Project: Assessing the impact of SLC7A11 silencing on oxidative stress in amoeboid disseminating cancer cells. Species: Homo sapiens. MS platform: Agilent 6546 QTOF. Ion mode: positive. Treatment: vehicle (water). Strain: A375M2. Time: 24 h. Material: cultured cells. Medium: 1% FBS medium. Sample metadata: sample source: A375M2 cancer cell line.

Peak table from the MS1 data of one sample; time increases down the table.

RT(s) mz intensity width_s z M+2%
360 102.055 2.8e4 15 - -
360 414.997 2.7e4 18 1 -
360 150.058 2.1e4 14 1 -
360 104.052 1.7e4 16 - -
360 127.086 1.0e4 23 - -
361 330.928 1.1e4 18 - -
361 576.971 6.8e3 14 - -
361 239.042 6.7e3 30 - -
362 133.031 2.4e4 15 1 -
362 401.008 1.4e4 18 1 -
362 110.975 1.3e4 16 - -
362 590.959 8.6e3 19 - -
362 154.965 7.8e3 14 - -
362 399.019 7.4e3 20 - -
362 127.050 6.2e3 16 - -
363 100.039 7.8e3 22 - -
364 245.050 2.4e4 18 1 -
364 922.006 1.2e4 96 - -
364 113.078 7.6e3 19 - -
364 257.056 5.5e3 17 - -
365 436.977 1.0e4 20 - -
365 352.934 7.6e3 22 - -
366 396.881 6.5e3 16 - -
367 452.944 6.7e3 22 - -
373 348.069 6.1e3 14 - -
374 510.826 9.0e3 153 - -
375 214.927 1.3e4 38 - -
377 289.027 9.3e3 9 - -
379 273.038 2.4e4 20 1 26
379 502.926 6.3e3 15 - -
380 449.002 7.4e3 19 1 41
381 251.080 8.3e3 12 - -
382 274.053 9.5e3 14 1 -
382 640.941 6.0e3 16 - -
385 214.001 1.0e4 18 - -
387 387.923 5.7e3 19 - -
388 152.031 3.1e4 12 1 -
388 381.907 1.1e4 14 - -
388 198.024 1.1e4 16 - -
388 347.981 5.8e3 16 - -
